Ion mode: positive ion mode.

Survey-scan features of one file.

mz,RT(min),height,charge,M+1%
353.070,5.29,4.0e2,-,-
492.097,5.29,1.4e2,-,-
331.066,5.29,1.4e2,-,-
1038.088,5.30,1.2e2,1,86
829.115,5.31,1.7e2,1,42
522.215,5.31,1.1e2,-,-
463.095,5.33,4.7e2,1,31
214.174,5.33,3.7e2,1,18
191.140,5.35,1.4e2,-,-
158.962,5.40,1.0e2,-,-
659.150,5.47,1.9e2,-,-
744.154,5.50,1.9e2,-,-
831.170,5.50,6.6e2,1,43
493.102,5.51,8.5e2,1,28
745.143,5.52,2.5e2,1,35
331.068,5.52,1.0e2,1,21
719.166,5.53,1.4e3,1,34
515.119,5.53,4.0e2,1,34
754.203,5.53,2.3e2,-,-
759.159,5.53,1.4e2,-,-
671.152,5.53,8.3e1,-,-
689.156,5.54,1.5e3,1,34
801.166,5.57,1.1e2,1,48
659.152,5.63,3.6e2,1,37
719.166,5.64,3.0e2,1,41
801.162,5.67,8.1e2,1,39
771.192,5.67,9.2e1,-,-
659.121,5.70,9.9e1,1,40
567.129,5.70,9.7e1,-,-
689.156,5.72,1.9e3,1,38
771.160,5.74,1.6e2,1,44
411.013,5.77,1.1e3,1,22
331.067,5.77,2.3e2,-,-
213.146,5.77,1.4e2,1,19
613.263,5.79,1.0e2,-,-
579.099,5.80,2.1e2,-,-
271.181,5.81,9.7e1,-,-
557.128,5.83,4.9e2,1,31
329.967,5.89,8.6e1,-,-
699.141,6.04,2.1e2,1,44
775.151,6.06,1.0e2,-,-
659.146,6.08,9.1e1,-,-
557.131,6.22,1.0e2,1,37
430.112,6.31,1.5e2,-,-
399.180,6.32,1.8e2,-,-
179.142,6.32,1.3e2,-,-
669.131,6.34,1.1e2,1,42
761.170,6.40,3.0e3,1,37
557.125,6.40,1.3e3,1,32
796.203,6.40,6.9e2,1,43
801.160,6.40,4.1e2,1,37
1579.304,6.40,1.2e2,-,-
778.175,6.40,1.0e2,1,51
824.235,6.40,9.1e1,1,46
873.108,6.41,1.7e2,1,57
729.151,6.47,1.4e2,-,-
315.217,6.62,8.4e1,-,-
549.265,6.63,1.1e2,-,-
557.139,7.01,8.8e1,-,-
497.110,7.03,1.5e2,-,-
332.072,7.07,2.7e2,1,25
331.061,7.08,1.2e3,-,-
528.122,7.10,2.8e2,-,-
527.119,7.11,8.6e2,1,28
293.196,7.15,9.1e2,-,-
681.370,7.15,2.8e2,-,-
266.051,7.15,9.5e1,-,-
257.182,7.15,9.4e1,-,-
708.322,7.15,8.5e1,1,72
710.315,7.16,1.2e3,-,-
351.195,7.16,1.1e3,1,26
711.320,7.16,9.7e2,1,34
681.362,7.16,2.8e2,-,-
294.206,7.16,2.4e2,-,-
679.391,7.16,2.1e2,1,45
364.117,7.16,1.9e2,-,-
383.133,7.16,1.6e2,-,-
149.133,7.16,1.5e2,1,15
487.307,7.16,1.2e2,-,-
213.146,7.16,1.1e2,-,-
385.133,7.16,1.0e2,-,-
716.324,7.16,8.4e1,-,-
276.195,7.17,3.7e2,-,-
195.133,7.17,3.6e2,-,-
294.204,7.17,2.0e2,-,-
715.310,7.17,1.5e2,-,-
557.129,7.19,1.0e2,-,-
527.121,7.30,6.0e2,1,29
158.963,7.32,1.3e2,-,-
165.128,7.53,1.3e2,-,-
147.118,7.53,1.0e2,1,12
307.076,7.58,1.2e2,1,20
277.205,7.59,5.9e2,1,28
712.356,7.59,9.9e1,-,-
714.344,7.59,1.4e3,-,-
715.349,7.59,1.1e3,1,35
353.209,7.59,1.0e3,-,-
295.210,7.59,9.8e2,-,-
195.132,7.59,5.4e2,1,19
685.398,7.59,3.0e2,1,36
354.219,7.59,2.9e2,-,-
296.218,7.59,2.5e2,-,-
507.335,7.59,2.4e2,-,-
683.420,7.59,2.3e2,1,41
213.145,7.59,1.9e2,-,-
385.147,7.59,1.7e2,-,-
387.147,7.59,1.1e2,-,-
348.260,7.59,1.0e2,-,-
625.420,7.59,9.9e1,-,-
607.416,7.59,8.5e1,-,-
719.350,7.60,2.3e2,1,37
149.134,7.60,2.2e2,1,14
489.326,7.60,1.3e2,-,-
177.126,7.60,1.2e2,-,-
159.117,7.60,1.1e2,-,-
366.133,7.60,1.0e2,-,-
481.283,7.61,9.7e1,-,-
482.201,7.70,9.7e2,-,-
179.134,7.70,7.7e2,-,-
161.128,7.70,6.4e2,-,-
483.207,7.70,5.5e2,1,29
453.251,7.70,2.2e2,1,31
269.074,7.70,1.9e2,1,19
180.145,7.70,1.9e2,-,-
237.136,7.70,1.0e2,-,-
197.149,7.70,3.5e2,1,17
238.059,7.70,1.4e2,-,-
279.082,7.70,1.4e2,-,-
162.134,7.70,1.3e2,-,-
137.134,7.70,9.4e1,-,-
133.103,7.70,8.7e1,-,-
119.089,7.70,8.7e1,-,-
257.218,7.94,9.6e1,-,-
549.267,7.96,6.0e2,1,37
567.278,7.96,3.2e2,1,39
301.241,7.97,1.6e2,-,-
638.196,7.97,1.5e2,1,62
158.962,8.42,1.3e2,-,-
158.963,9.00,1.2e2,-,-
432.217,9.10,2.7e2,-,-
432.212,9.11,2.7e2,-,-
404.187,9.13,2.7e2,-,-
790.322,9.13,1.4e2,1,43
795.275,9.13,1.3e2,1,55
466.198,9.13,1.0e2,1,41
410.146,9.13,8.5e1,-,-
387.156,9.14,1.4e3,1,30
105.074,9.14,2.2e2,-,-
474.222,9.14,1.5e2,-,-
121.068,9.14,1.2e2,-,-
418.201,9.15,1.8e2,1,31
433.215,9.15,8.2e1,1,27
158.962,9.86,8.4e1,-,-
415.191,10.10,8.8e1,-,-
158.963,10.10,8.7e1,-,-
694.351,10.35,1.7e2,1,40
497.279,10.35,1.5e2,1,33
659.315,10.36,1.3e2,1,47
730.231,10.36,1.1e2,1,66
699.306,10.37,3.5e2,1,37
367.128,10.37,9.4e1,-,-
353.252,10.38,3.6e2,1,24
518.290,10.53,5.4e2,-,-
335.241,10.53,1.1e2,-,-
335.245,10.60,1.3e2,-,-
497.279,10.60,1.2e2,-,-
706.282,10.60,1.1e2,-,-
497.285,10.61,1.1e2,-,-
515.293,10.61,1.0e2,-,-
659.321,10.62,8.3e1,-,-
515.288,10.63,1.2e2,1,32
1375.603,10.63,1.1e2,1,82
704.274,10.64,1.1e2,2,67
677.322,10.64,8.3e1,1,40
699.304,10.65,1.3e3,1,37
353.249,10.65,1.0e3,1,25
694.350,10.65,6.6e2,1,37
730.231,10.65,3.3e2,1,52
261.213,10.65,2.0e2,-,-
335.242,10.65,1.8e2,1,24
705.282,10.65,1.7e2,2,71
367.129,10.65,1.3e2,2,32
708.353,10.65,8.3e1,-,-
520.295,10.70,8.5e1,-,-
476.248,10.72,6.3e2,1,29
520.265,10.76,1.8e2,-,-
518.288,10.78,1.4e3,1,32
158.964,10.89,8.5e1,-,-
577.237,11.01,1.0e2,-,-
277.205,11.03,5.0e2,1,24
333.227,11.18,2.9e2,-,-
579.246,11.34,1.7e2,1,35
522.269,11.35,2.1e2,-,-
701.323,11.43,8.9e1,1,39
488.222,11.44,1.4e2,-,-
527.206,11.46,1.5e2,-,-
487.215,11.50,5.8e2,-,-
505.225,11.50,1.3e2,1,33
469.208,11.51,3.1e2,-,-
982.464,11.51,1.5e2,1,53
333.228,11.52,3.4e2,1,23
1056.542,11.52,1.6e2,-,-
488.218,11.53,1.6e2,1,48
478.258,11.53,1.8e3,1,29
335.244,11.53,2.7e2,1,24
1051.529,11.55,2.6e2,1,61
992.523,11.55,1.2e2,-,-
1057.543,11.56,9.5e1,-,-
542.280,11.57,1.5e2,-,-
520.298,11.59,3.4e3,1,38
538.269,11.59,2.1e2,-,-
452.210,11.59,1.0e2,-,-
353.250,11.64,7.3e2,-,-
579.245,11.64,2.4e2,-,-
546.325,11.64,1.2e2,-,-
532.313,11.64,1.8e2,1,31
261.213,11.64,1.6e2,-,-
560.343,11.65,1.3e2,-,-
354.256,11.66,2.1e2,-,-
497.284,11.66,8.8e1,-,-
537.267,11.67,6.4e2,1,33
261.216,11.68,1.7e2,1,22
337.260,11.71,9.7e1,-,-
279.223,11.76,1.8e2,-,-
522.250,11.80,3.1e2,1,33
454.264,11.86,8.3e1,-,-
496.309,11.92,2.1e2,1,31
507.241,11.92,1.1e2,-,-
335.244,11.93,1.9e2,-,-
489.231,11.94,1.8e2,1,28
454.267,12.12,5.5e2,1,27
454.264,12.19,5.9e2,-,-
496.306,12.19,1.4e3,-,-
498.317,12.20,9.4e1,-,-
579.254,12.21,1.8e2,1,36
497.311,12.24,4.2e2,-,-
522.323,12.26,2.3e2,1,35
480.281,12.47,1.3e2,-,-
522.321,12.55,7.7e2,1,33
659.312,13.04,1.1e2,-,-
873.451,13.06,2.3e2,1,47
659.324,13.06,9.7e1,-,-
466.193,13.06,9.7e1,2,48
531.370,13.06,3.8e2,1,38
711.416,13.06,2.8e2,1,42
890.472,13.06,1.7e2,1,54
895.430,13.07,4.0e2,1,46
549.380,13.07,2.0e2,1,40
465.194,13.07,1.7e2,2,57
337.260,13.26,1.8e2,-,-
353.255,13.40,1.2e2,-,-
491.245,13.46,8.6e1,-,-
465.239,13.48,1.1e2,-,-
491.249,13.50,1.1e2,-,-
473.239,13.56,1.0e2,-,-
465.233,13.61,1.9e2,1,26
447.226,13.61,1.6e2,1,25
505.222,13.61,1.6e2,-,-
311.245,13.61,4.4e2,1,24
539.157,13.63,9.1e1,-,-
417.218,13.72,1.4e2,-,-
524.339,13.78,1.7e2,1,33
599.373,14.00,8.4e1,-,-
352.303,14.12,1.5e2,-,-
337.133,14.12,1.0e2,-,-
335.136,14.15,2.4e2,1,26
279.219,14.16,6.9e2,-,-
505.221,14.17,1.6e2,-,-
1045.527,14.19,8.4e1,1,89
497.279,14.20,3.4e2,-,-
625.286,14.21,1.3e2,-,-
738.371,14.21,8.6e1,-,-
734.396,14.22,1.4e3,-,-
742.450,14.22,4.0e2,1,44
271.078,14.22,1.5e2,-,-
707.342,14.22,1.1e2,-,-
627.294,14.22,1.0e2,-,-
626.286,14.22,9.3e1,2,57
811.468,14.22,8.9e1,1,74
756.466,14.23,4.1e2,1,53
385.675,14.23,8.7e1,-,-
711.415,14.24,1.5e3,1,42
728.439,14.24,5.6e2,1,44
335.245,14.24,3.5e2,1,25
741.364,14.24,1.6e2,-,-
1094.561,14.24,1.2e2,2,117
733.395,14.25,3.4e3,-,-
531.366,14.25,2.2e3,1,42
549.378,14.25,1.1e3,1,37
739.370,14.25,4.7e2,2,80
735.397,14.25,4.2e2,1,34
693.404,14.25,2.5e2,1,39
271.180,14.25,2.1e2,-,-
1443.783,14.25,1.7e2,1,98
813.333,14.25,1.6e2,1,47
625.279,14.25,1.5e2,2,68
667.333,14.25,1.1e2,-,-
1249.538,14.25,1.1e2,-,-
806.330,14.25,9.1e1,1,61
384.174,14.26,3.3e2,2,47
385.175,14.26,1.8e2,-,-
1193.632,14.26,1.4e2,1,51
337.257,14.27,1.3e2,-,-
353.257,14.27,8.8e1,-,-
433.220,14.27,9.8e1,1,30
263.229,14.28,1.7e2,1,23
353.252,14.28,9.4e1,-,-
617.374,14.29,3.1e2,1,45
583.379,14.29,1.3e2,-,-
767.333,14.29,1.1e2,-,-
600.374,14.30,1.1e3,1,52
616.369,14.30,2.0e2,-,-
583.368,14.30,1.3e2,-,-
355.269,14.30,1.1e2,-,-
599.369,14.31,3.7e2,-,-
633.370,14.31,3.2e2,1,46
616.364,14.31,1.9e2,-,-
615.360,14.31,1.4e2,-,-
634.371,14.31,1.3e2,-,-
672.379,14.31,9.1e1,-,-
581.358,14.32,8.7e1,1,57
540.160,14.46,8.6e1,-,-
987.429,14.47,1.0e2,-,-
483.243,14.48,1.0e2,-,-
271.082,14.48,8.8e1,-,-
1021.369,14.48,8.5e1,-,-
539.157,14.49,2.7e2,-,-
449.233,14.49,8.6e1,-,-
311.245,14.49,3.4e2,1,23
987.442,14.50,9.7e1,-,-
540.152,14.50,9.5e1,-,-
447.223,14.51,1.0e3,1,29
965.454,14.51,1.8e2,1,52
465.232,14.52,1.0e3,1,27
505.221,14.52,4.9e2,1,27
270.086,14.52,1.8e2,-,-
541.160,14.53,1.4e2,-,-
1021.373,14.54,9.1e1,-,-
763.399,14.55,3.1e2,1,48
541.154,14.60,1.5e2,-,-
256.255,14.62,2.4e2,-,-
654.286,14.65,9.9e1,-,-
637.258,14.66,4.6e2,1,40
659.244,14.66,1.2e2,1,49
731.378,14.68,5.4e2,1,45
529.354,14.69,2.3e2,1,36
726.422,14.69,1.4e2,1,67
726.429,14.70,1.5e2,1,63
541.166,14.71,1.1e2,-,-
873.444,14.82,1.3e2,1,48
313.261,14.85,2.4e2,-,-
282.269,14.87,2.0e2,-,-
376.299,14.98,1.0e2,-,-
337.151,14.99,2.9e2,1,26
829.441,14.99,9.2e1,1,57
541.168,14.99,8.3e1,-,-
507.237,15.00,1.9e2,1,28
141.984,15.06,1.1e2,-,-
735.409,15.07,3.5e2,1,49
533.384,15.08,1.0e2,-,-
308.284,15.10,1.0e2,-,-
243.878,15.10,9.0e1,1,23
111.020,15.11,8.1e2,-,-
143.963,15.12,1.2e2,-,-
100.513,15.14,2.3e2,-,-
140.997,15.17,8.9e1,-,-
112.018,15.19,4.5e2,-,-
113.019,15.19,9.9e1,-,-
141.985,15.20,1.1e2,-,-
184.983,15.20,1.2e2,-,-
111.525,15.21,1.6e2,-,-
591.219,15.23,3.8e2,1,41
829.441,15.23,1.5e2,-,-
589.205,15.25,1.8e2,1,50
139.990,15.27,2.2e2,-,-
143.964,15.29,1.1e2,-,-
112.521,15.30,9.5e1,-,-
593.233,15.31,1.5e3,1,42
184.984,15.32,1.2e2,-,-
141.976,15.41,1.2e2,-,-
334.298,15.42,1.1e2,-,-
729.370,15.48,9.1e1,-,-
441.293,15.50,1.0e2,-,-
143.963,15.50,1.0e2,-,-
593.238,15.57,1.7e2,1,46
617.377,15.59,1.4e2,-,-
600.376,15.60,1.7e2,1,54
599.370,15.61,1.2e2,-,-
141.974,15.61,1.1e2,-,-
571.359,15.68,2.3e2,1,39
552.507,15.69,8.6e1,-,-
580.539,15.73,9.1e1,-,-
566.522,15.75,9.3e1,-,-
711.418,15.78,1.0e2,-,-
578.528,15.78,8.6e1,-,-
395.200,15.79,3.0e2,1,22
975.493,15.79,9.1e1,1,58
606.549,15.80,8.4e1,-,-
564.510,15.80,8.9e1,-,-
580.539,15.83,9.2e1,-,-
